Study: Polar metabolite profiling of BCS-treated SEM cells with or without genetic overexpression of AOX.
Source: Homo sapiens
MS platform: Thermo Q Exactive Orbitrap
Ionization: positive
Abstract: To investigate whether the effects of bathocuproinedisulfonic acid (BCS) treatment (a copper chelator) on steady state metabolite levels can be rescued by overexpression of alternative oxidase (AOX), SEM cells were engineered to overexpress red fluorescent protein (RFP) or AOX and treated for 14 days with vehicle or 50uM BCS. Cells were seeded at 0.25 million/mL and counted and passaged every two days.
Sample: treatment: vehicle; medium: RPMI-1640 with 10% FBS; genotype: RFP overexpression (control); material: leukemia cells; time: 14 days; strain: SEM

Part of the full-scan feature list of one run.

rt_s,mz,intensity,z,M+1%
302,91.054,6.6e4,-,-
302,274.274,5.7e4,-,-
302,382.014,4.8e4,-,-
302,211.132,3.7e4,-,-
304,572.082,1.7e5,-,-
304,231.097,1.7e5,-,-
304,175.116,1.1e5,-,-
304,384.001,4.3e4,-,-
304,77.038,4.2e4,-,-
304,171.101,3.5e4,-,-
305,118.065,1.4e5,-,-
305,169.084,1.2e5,-,-
305,368.009,1.1e5,-,-
305,103.054,8.9e4,-,-
305,818.923,4.2e4,-,-
305,395.992,3.9e4,-,-
306,111.081,5.0e5,-,-
306,140.079,2.3e5,-,-
306,158.089,1.9e5,-,-
306,176.121,1.5e5,-,-
306,176.107,1.4e5,-,-
306,131.049,1.3e5,-,-
306,176.120,1.0e5,-,-
306,83.058,8.6e4,-,-
306,270.102,6.0e4,-,-
306,778.963,5.6e4,-,-
306,207.159,5.2e4,-,-
306,294.226,4.9e4,-,-
306,270.278,4.0e4,-,-
306,107.070,3.8e4,-,-
306,176.052,3.6e4,-,-
306,122.060,3.5e4,-,-
308,149.059,4.5e5,1,10
308,185.092,3.4e5,-,-
308,176.105,1.8e5,-,-
308,477.949,1.7e5,-,-
308,124.085,1.4e5,-,-
308,398.974,1.4e5,-,-
308,174.106,6.9e4,-,-
308,279.092,6.9e4,-,-
308,202.180,6.1e4,-,-
308,152.107,4.8e4,-,-
308,732.548,4.7e4,-,-
308,276.195,4.1e4,-,-
308,147.091,4.0e4,-,-
308,137.071,3.8e4,-,-
308,127.111,3.6e4,-,-
309,544.033,2.4e5,-,-
309,178.117,1.2e5,-,-
309,217.139,9.3e4,-,-
309,562.054,9.2e4,-,-
309,582.023,8.4e4,-,-
309,129.099,8.3e4,-,-
309,684.195,7.6e4,-,-
309,610.978,6.2e4,-,-
309,309.126,4.5e4,-,-
309,141.065,3.6e4,-,-
309,227.138,3.6e4,-,-
311,381.991,9.7e4,-,-
311,414.065,7.8e4,-,-
311,184.096,6.8e4,-,-
311,413.935,6.8e4,-,-
311,98.077,6.2e4,-,-
311,190.086,4.6e4,-,-
311,157.086,4.5e4,-,-
311,169.122,3.7e4,-,-
311,151.008,3.6e4,-,-
312,792.943,5.6e4,-,-
312,870.938,5.2e4,-,-
312,290.268,4.3e4,-,-
312,169.018,4.1e4,-,-
312,283.174,3.8e4,-,-
314,202.071,1.8e5,-,-
314,320.998,1.0e5,-,-
314,114.072,7.3e4,-,-
314,222.122,6.9e4,-,-
314,180.102,6.1e4,-,-
314,685.196,5.6e4,-,-
314,144.174,4.8e4,-,-
314,759.213,4.8e4,-,-
314,71.085,4.4e4,-,-
314,261.242,4.4e4,-,-
314,336.325,4.0e4,-,-
314,213.148,3.7e4,-,-
314,152.070,3.7e4,-,-
314,179.063,3.5e4,-,-
315,89.996,4.7e5,-,-
315,140.107,4.0e5,-,-
315,379.970,3.1e5,-,-
315,418.007,2.4e5,-,-
315,413.958,2.1e5,-,-
315,103.500,2.0e5,-,-
315,90.108,1.4e5,-,-
315,415.971,9.9e4,-,-
315,415.977,8.7e4,-,-
317,151.111,4.8e4,-,-
317,71.085,4.7e4,-,-
317,418.999,4.5e4,-,-
318,200.037,5.4e4,-,-
318,406.013,4.9e4,-,-
